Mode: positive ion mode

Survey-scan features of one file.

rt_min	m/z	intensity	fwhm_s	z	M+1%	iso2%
14.95	558.508	1.1e1	5	-	-	-
14.95	647.628	1.0e1	3	-	-	-
14.96	548.525	2.2e1	3	-	-	-
14.96	185.999	1.0e1	4	-	-	-
14.97	578.570	2.5e1	7	-	-	-
14.97	146.986	2.4e1	3	-	-	-
14.97	564.549	2.1e1	4	-	-	-
14.97	542.557	1.2e1	3	-	-	-
14.98	156.997	2.0e1	7	-	-	-
14.98	674.671	1.2e1	5	-	-	-
14.98	125.970	1.2e1	3	-	-	-
14.98	258.903	1.1e1	5	-	-	-
14.98	245.891	4.4e1	9	-	-	-
14.98	165.995	3.6e1	5	-	-	-
14.98	552.561	2.5e1	9	-	-	-
14.98	565.564	1.3e1	6	-	-	-
14.98	595.606	1.2e1	4	-	-	-
14.98	670.643	8.1e0	5	-	-	-
14.99	507.277	3.5e1	4	-	-	-
14.99	145.959	3.5e1	8	-	-	-
14.99	576.559	2.1e1	6	-	-	-
14.99	117.966	2.0e1	8	-	-	-
15.00	512.532	1.9e1	4	-	-	-
15.00	594.603	1.8e1	3	-	-	-
15.00	678.699	1.3e1	3	-	-	-
15.00	449.273	1.2e1	4	-	-	-
15.01	562.541	2.3e1	7	-	-	-
15.01	605.618	1.4e1	4	-	-	-
15.01	124.969	9.1e0	11	-	-	-
15.01	928.260	8.1e0	4	-	-	-
15.02	284.924	4.6e1	3	-	-	-
15.02	534.504	2.7e1	4	-	-	-
15.02	470.490	1.8e1	6	-	-	-
15.02	535.521	1.5e1	6	-	-	-
15.02	102.131	1.2e1	3	-	-	-
15.02	291.624	7.1e0	2	-	-	-
15.03	101.015	2.8e1	9	-	-	-
15.03	485.292	1.7e1	4	-	-	-
15.03	608.613	1.5e1	5	-	-	-
15.03	637.655	1.0e1	7	-	-	-
15.03	641.130	6.2e0	4	-	-	-
15.04	138.985	3.2e1	3	-	-	-
15.04	494.490	2.4e1	7	-	-	-
15.04	581.586	1.6e1	7	-	-	-
15.04	653.691	6.1e0	4	-	-	-
15.04	142.996	3.2e1	17	-	-	-
15.04	286.917	2.3e1	5	-	-	-
15.04	639.159	1.4e1	6	-	-	-
15.04	525.546	1.4e1	8	-	-	-
15.05	510.503	2.4e1	6	-	-	-
15.05	110.023	2.4e1	19	-	-	-
15.06	101.073	4.6e1	7	-	-	-
15.06	566.568	3.0e1	3	-	-	-
15.06	624.629	2.1e1	6	-	-	-
15.06	507.489	1.1e1	3	-	-	-
15.06	573.519	8.1e0	6	-	-	-
15.06	684.621	6.1e0	5	-	-	-
15.07	241.899	2.5e1	5	-	-	-
15.07	634.635	2.0e1	10	-	-	-
15.07	605.605	2.0e1	5	-	-	-
15.07	302.981	1.7e1	5	-	-	-
15.07	102.134	1.6e1	4	-	-	-
15.07	154.971	1.4e1	5	-	-	-
15.07	554.439	1.3e1	7	-	-	-
15.07	124.969	1.3e1	6	-	-	-
15.07	103.959	1.3e1	6	-	-	-
15.07	551.548	1.0e1	4	-	-	-
15.08	313.921	2.4e1	7	-	-	-
15.08	286.924	2.3e1	5	-	-	-
15.09	284.920	4.8e1	8	-	-	-
15.09	520.493	2.8e1	9	-	-	-
15.09	100.966	2.2e1	7	-	-	-
15.09	602.568	2.1e1	4	-	-	-
15.09	509.503	1.6e1	5	-	-	-
15.09	686.709	9.1e0	4	-	-	-
15.09	616.585	2.1e1	4	-	-	-
15.09	688.670	1.8e1	7	-	-	-
15.09	660.661	1.7e1	4	-	-	-
15.09	113.521	1.5e1	18	-	-	-
15.09	663.684	1.2e1	5	-	-	-
15.10	138.983	4.1e1	7	-	-	-
15.10	113.971	2.3e1	13	-	-	-
15.10	494.813	2.1e1	4	-	-	-
15.10	569.587	1.2e1	7	-	-	-
15.11	145.961	4.7e1	11	-	-	-
15.11	101.513	4.1e1	5	-	-	-
15.11	165.998	3.6e1	6	-	-	-
15.11	524.519	3.3e1	3	-	-	-
15.11	244.898	2.1e1	7	-	-	-
15.11	563.544	1.6e1	6	-	-	-
15.11	125.979	1.4e1	5	-	-	-
15.11	603.583	1.1e1	3	-	-	-
15.11	149.030	1.1e1	5	-	-	-
15.12	580.585	3.3e1	10	-	-	-
15.12	560.527	2.0e1	9	-	-	-
15.12	609.615	2.0e1	3	-	-	-
15.12	574.533	1.7e1	4	-	-	-
15.12	131.534	5.5e0	4	-	-	-
15.13	540.551	3.2e1	3	-	-	-
15.13	606.598	2.4e1	4	-	-	-
15.13	576.549	2.4e1	13	-	-	-
15.13	630.602	2.0e1	8	-	-	-
15.13	137.969	1.7e1	14	-	-	-
15.13	504.472	1.2e1	8	-	-	-
15.13	183.967	1.1e1	5	-	-	-
15.13	111.130	9.0e0	3	-	-	-
15.13	153.960	6.1e0	5	-	-	-
15.14	548.529	3.0e1	12	-	-	-
15.14	549.532	2.2e1	7	-	-	-
15.14	241.892	2.1e1	9	-	-	-
15.14	558.515	2.1e1	5	-	-	-
15.14	103.967	1.1e1	5	-	-	-
15.14	598.651	8.2e0	4	-	-	-
15.15	620.645	2.1e1	7	-	-	-
15.15	101.975	1.7e1	5	-	-	-
15.15	523.496	1.2e1	6	-	-	-
15.15	111.282	9.1e0	11	-	-	-
15.15	105.964	7.1e0	4	-	-	-
15.15	642.483	7.1e0	4	-	-	-
15.15	550.551	3.3e1	5	-	-	-
15.15	553.562	1.7e1	9	-	-	-
15.15	484.496	1.6e1	4	-	-	-
15.15	509.495	1.3e1	3	-	-	-
15.15	452.416	1.0e1	6	-	-	-
15.16	165.994	4.1e1	7	-	-	-
15.16	101.014	4.1e1	20	-	-	-
15.16	564.552	3.2e1	5	-	-	-
15.16	674.680	1.5e1	4	-	-	-
15.16	240.895	8.2e0	6	-	-	-
15.17	114.019	2.3e1	5	-	-	-
15.17	167.992	2.0e1	6	-	-	-
15.17	546.532	1.7e1	5	-	-	-
15.17	575.543	1.6e1	5	-	-	-
15.17	492.471	1.3e1	5	-	-	-
15.17	635.637	1.2e1	3	-	-	-
15.18	522.524	3.1e1	5	-	-	-
15.18	146.987	2.7e1	14	-	-	-
15.18	574.566	2.5e1	5	-	-	-
15.18	602.583	2.2e1	4	-	-	-
15.18	593.605	1.6e1	4	-	-	-
15.18	470.479	1.1e1	3	-	-	-
15.18	928.277	8.1e0	3	-	-	-
15.18	161.979	7.4e0	5	-	-	-
15.18	174.980	7.1e0	4	-	-	-
15.19	117.970	2.9e1	4	-	-	-
15.19	540.562	2.6e1	4	-	-	-
15.19	241.897	2.1e1	5	-	-	-
15.19	676.692	1.3e1	3	-	-	-
15.19	587.534	1.0e1	5	-	-	-
15.19	698.642	9.1e0	5	-	-	-
15.20	494.821	1.9e1	3	-	-	-
15.20	550.542	3.9e1	3	1	51	-
15.20	534.512	3.5e1	5	-	-	-
15.20	100.962	2.6e1	8	-	-	-
15.20	224.996	1.3e1	7	-	-	-
15.21	482.470	2.5e1	5	-	-	-
15.21	577.574	1.7e1	3	-	-	-
15.21	609.623	1.5e1	5	-	-	-
15.21	505.266	1.4e1	4	-	-	-
15.21	589.547	1.1e1	3	-	-	-
15.21	101.967	1.1e1	6	-	-	-
15.21	172.991	8.1e0	3	-	-	-
15.21	555.480	6.1e0	4	-	-	-
15.22	313.280	4.3e1	3	-	-	-
15.22	622.637	2.6e1	3	-	-	-
15.22	114.022	2.2e1	5	-	-	-
15.22	102.513	1.3e1	11	-	-	-
15.23	524.528	3.8e1	5	-	-	-
15.23	590.568	2.5e1	5	-	-	-
15.23	338.353	2.5e1	3	-	-	-
15.23	616.588	1.9e1	3	1	62	-
15.23	103.962	1.7e1	9	-	-	-
15.23	715.211	1.6e1	4	-	-	-
15.23	167.992	1.6e1	5	-	-	-
15.23	558.508	1.4e1	4	-	-	-
15.24	594.598	3.1e1	7	-	-	-
15.24	564.560	3.0e1	5	-	-	-
15.24	117.965	2.8e1	7	-	-	-
15.24	498.520	1.9e1	3	-	-	-
15.24	551.534	1.9e1	8	-	-	-
15.24	137.975	1.8e1	10	-	-	-
15.24	607.619	1.7e1	7	-	-	-
15.24	927.257	1.6e1	8	-	-	-
15.24	619.615	1.6e1	7	-	-	-
15.24	591.276	1.2e1	4	-	-	-
15.25	549.527	1.8e1	4	-	-	-
15.25	647.619	1.6e1	4	-	-	-
15.25	633.641	1.4e1	8	-	-	-
15.25	285.918	1.3e1	6	-	-	-
15.25	185.990	1.3e1	3	-	-	-
15.25	547.517	1.3e1	5	-	-	-
15.25	608.625	2.8e1	3	-	-	-
15.25	650.659	2.8e1	9	-	-	-
15.25	506.476	2.4e1	8	-	-	-
15.25	484.499	1.5e1	4	-	-	-
15.25	689.694	7.1e0	5	-	-	-
15.26	560.533	2.5e1	9	-	-	-
15.26	573.535	1.1e1	5	-	-	-
15.27	313.284	3.9e1	5	-	-	-
15.27	507.282	3.2e1	5	-	-	-
15.27	644.632	2.2e1	10	-	-	-
15.27	614.572	1.9e1	4	-	-	-
15.27	468.472	1.5e1	7	-	-	-
15.27	637.661	1.4e1	3	-	-	-
15.27	597.625	1.3e1	6	-	-	-
15.28	620.618	2.7e1	4	-	-	-
15.28	660.645	1.8e1	3	-	-	-
15.29	507.274	3.9e1	5	-	-	-
15.29	482.485	2.3e1	15	-	-	-
15.29	114.020	1.9e1	4	-	-	-
15.29	617.577	1.8e1	3	-	-	-
15.29	535.499	1.4e1	3	-	-	-
15.30	538.550	4.3e1	5	-	-	-
15.30	574.534	2.4e1	7	-	-	-
15.30	110.026	2.0e1	5	-	-	-
15.30	579.578	1.7e1	2	-	-	-
15.30	514.544	1.5e1	5	-	-	-
15.30	109.521	1.2e1	5	-	-	-
15.31	100.966	2.2e1	6	-	-	-
15.31	680.686	1.7e1	5	-	-	-
15.31	625.651	1.7e1	5	-	-	-
15.31	676.697	1.6e1	4	-	-	-
15.31	149.032	1.0e1	7	-	-	-
15.31	188.986	9.1e0	3	-	-	-
15.31	548.527	3.7e1	6	-	-	-
15.31	590.577	3.2e1	5	-	-	-
15.31	648.649	3.0e1	8	-	-	-
15.31	582.614	2.1e1	7	-	-	-
15.31	156.996	1.7e1	13	-	-	-
15.31	654.658	1.4e1	3	-	-	-
15.31	497.492	1.3e1	3	-	-	-
15.32	551.539	2.5e1	3	-	-	-
15.32	525.531	1.9e1	8	-	-	-
15.32	614.562	1.6e1	4	-	-	-
15.32	561.535	1.3e1	8	-	-	-
15.33	546.512	2.7e1	9	-	-	-
15.33	453.807	2.5e1	4	-	-	-
15.33	539.547	2.3e1	8	-	-	-
15.33	102.134	2.0e1	8	-	-	-
15.33	555.584	1.8e1	3	-	-	-
15.33	674.675	1.8e1	5	-	-	-
15.33	690.702	1.4e1	5	-	-	-
15.33	111.969	8.8e0	5	-	-	-
15.34	564.561	4.7e1	6	1	55	-
15.34	650.663	2.9e1	4	-	-	-
15.34	286.919	2.0e1	3	-	-	-
15.34	302.904	1.4e1	2	-	-	-
15.35	652.665	1.9e1	3	-	-	-
15.35	518.478	1.7e1	8	-	-	-
15.35	607.592	1.5e1	5	-	-	-
15.35	584.511	1.5e1	5	-	-	-
15.35	236.180	8.1e0	6	-	-	-
15.36	138.983	3.9e1	9	-	-	-
15.36	524.534	3.6e1	5	-	-	-
15.36	522.515	3.2e1	5	-	-	-
15.36	623.637	2.0e1	8	-	-	-
15.36	558.513	1.6e1	3	-	-	-
15.36	111.631	6.1e0	5	-	-	-
15.36	576.559	4.4e1	6	-	-	-
15.36	633.638	2.1e1	4	-	-	-
15.36	589.564	1.9e1	11	-	-	-
15.36	600.560	1.8e1	7	-	-	-
15.36	539.529	1.8e1	3	-	-	-
15.36	611.644	1.6e1	6	-	-	-
15.36	304.903	9.1e0	5	-	-	-
15.36	101.972	7.8e0	3	-	-	-
15.37	145.961	4.8e1	9	-	-	-
15.37	186.988	4.7e1	11	-	-	-
15.37	284.923	4.5e1	9	-	-	-
15.37	512.520	2.9e1	6	-	-	-
15.37	605.593	2.3e1	6	-	-	-
15.37	927.259	1.7e1	5	-	-	-
15.37	247.889	1.1e1	4	-	-	-
15.38	550.538	4.5e1	9	-	-	-
15.38	562.545	4.4e1	13	-	-	-
15.38	632.613	2.8e1	6	-	-	-
15.38	660.653	2.2e1	7	-	-	-
15.38	482.478	2.0e1	5	-	-	-
15.38	619.620	1.9e1	3	-	-	-
15.38	391.301	1.4e1	4	-	-	-
15.39	632.627	3.3e1	7	-	-	-
15.39	568.600	3.3e1	6	-	-	-
15.39	537.523	2.5e1	9	-	-	-
15.40	606.606	3.9e1	7	-	-	-
15.40	507.281	2.2e1	4	-	-	-
15.40	523.499	1.5e1	5	-	-	-
15.40	422.386	1.4e1	4	-	-	-
15.40	171.157	9.1e0	7	-	-	-
15.40	795.570	6.2e0	5	-	-	-
15.41	313.912	2.0e1	4	-	-	-
15.41	666.714	1.7e1	5	-	-	-
15.41	628.591	1.7e1	3	-	-	-
15.41	656.625	1.2e1	3	-	-	-
15.41	655.619	8.1e0	4	-	-	-
15.42	592.590	3.3e1	9	-	-	-
15.42	588.550	2.6e1	5	-	-	-
15.42	520.493	2.5e1	6	-	-	-
15.42	563.541	2.3e1	9	-	-	-
15.42	114.021	2.0e1	7	-	-	-
15.42	569.602	1.5e1	8	-	-	-
15.42	341.897	8.1e0	4	-	-	-
15.42	554.571	4.0e1	6	-	-	-
15.42	540.550	3.8e1	3	-	-	-
15.42	580.585	3.8e1	4	-	-	-
15.42	636.652	3.2e1	5	-	-	-
15.42	588.560	2.8e1	5	-	-	-
15.43	604.582	3.4e1	3	-	-	-
15.43	496.488	3.2e1	8	-	-	-
15.43	690.682	2.2e1	5	-	-	-
15.43	117.969	1.8e1	8	-	-	-
15.43	612.547	1.6e1	6	-	-	-
15.43	137.974	1.4e1	4	-	-	-
15.43	625.647	1.1e1	4	-	-	-
15.43	691.705	1.0e1	3	-	-	-
15.44	508.490	3.0e1	5	-	-	-
15.44	138.987	2.9e1	5	-	-	-
15.44	570.601	2.0e1	3	-	-	-
15.44	555.583	1.7e1	8	-	-	-
15.45	576.561	4.1e1	6	-	-	-
15.45	522.519	3.6e1	7	-	-	-
15.45	284.927	3.5e1	5	-	-	-
15.45	102.130	2.1e1	10	-	-	-
15.45	643.601	1.4e1	7	-	-	-
15.45	639.668	1.2e1	8	-	-	-
15.45	708.742	8.1e0	8	-	-	-
15.45	447.254	6.1e0	2	-	-	-
15.46	534.518	3.0e1	6	-	-	-
15.46	687.672	1.1e1	4	-	-	-
15.46	481.456	1.0e1	4	-	-	-
15.46	626.572	9.7e0	3	-	-	-
15.47	620.622	3.7e1	7	-	-	-
15.47	560.525	3.2e1	8	-	-	-
15.47	256.922	2.0e1	6	-	-	-
15.47	718.729	8.1e0	3	-	-	-
15.47	536.528	4.5e1	8	-	-	-
15.47	676.681	2.8e1	4	-	-	-
15.47	565.561	2.7e1	10	-	-	-
15.47	619.606	2.4e1	3	-	-	-
15.47	628.600	2.3e1	4	-	-	-
15.47	581.598	2.2e1	6	-	-	-
15.47	670.642	1.8e1	12	-	-	-
15.47	613.660	8.9e0	5	-	-	-
15.48	592.600	4.2e1	11	-	-	-
15.48	591.564	2.1e1	4	-	-	-
15.48	927.271	2.1e1	6	-	-	-
15.48	621.635	1.9e1	11	-	-	-
15.48	714.702	1.2e1	4	-	-	-
15.48	154.974	9.9e0	5	-	-	-
15.49	650.660	2.4e1	4	-	-	-
15.49	471.476	1.1e1	2	-	-	-
15.49	629.590	1.0e1	7	-	-	-
15.49	136.024	9.2e0	4	-	-	-
15.50	548.530	4.3e1	5	-	-	-
15.50	590.568	3.9e1	12	-	-	-
15.50	610.638	3.7e1	6	-	-	-
15.50	624.660	2.5e1	7	-	-	-
15.50	100.965	1.7e1	5	-	-	-
15.50	114.019	1.7e1	6	-	-	-
15.50	499.514	1.1e1	5	-	-	-
15.51	594.606	4.1e1	7	-	-	-
15.51	145.957	3.2e1	5	-	-	-
15.51	146.991	3.0e1	4	-	-	-
15.51	527.547	2.0e1	2	-	-	-
15.51	614.554	1.9e1	4	-	-	-
15.51	598.638	1.6e1	4	-	-	-
15.51	100.960	1.6e1	4	-	-	-
15.51	399.306	8.9e0	4	-	-	-
15.52	608.624	4.5e1	10	-	-	-
15.52	284.924	3.9e1	11	-	-	-
15.52	510.515	3.8e1	5	-	-	-
15.52	602.578	3.0e1	4	-	-	-
15.52	102.135	2.4e1	11	-	-	-
15.52	684.653	1.4e1	4	-	-	-
15.52	112.971	1.1e1	3	-	-	-
15.53	688.676	2.8e1	7	-	-	-
15.53	630.608	2.7e1	6	-	-	-
15.53	635.649	2.2e1	6	-	-	-
15.53	137.973	1.5e1	8	-	-	-
15.53	313.283	1.5e1	4	-	-	-
15.53	540.555	3.9e1	5	1	44	-
15.53	636.654	2.7e1	5	-	-	-
15.54	245.890	3.6e1	3	-	-	-
15.54	534.522	3.6e1	6	-	-	-
15.54	138.984	2.6e1	4	-	-	-
15.54	623.637	2.2e1	5	-	-	-
15.54	673.655	1.4e1	6	-	-	-
15.54	698.669	1.2e1	3	-	-	-
15.55	620.628	4.1e1	4	-	-	-
15.55	540.561	4.1e1	8	-	-	-
15.55	256.928	1.4e1	4	-	-	-
15.55	689.671	1.1e1	5	-	-	-
15.56	632.619	3.4e1	5	-	-	-
15.56	607.598	2.6e1	5	-	-	-
15.56	551.533	2.3e1	3	-	-	-
15.56	560.540	2.2e1	4	-	-	-
15.56	572.536	2.1e1	5	-	-	-
15.56	682.620	1.0e1	5	-	-	-
15.57	142.996	2.7e1	10	-	-	-
15.57	453.802	2.2e1	7	-	-	-
15.58	186.991	4.3e1	14	-	-	-
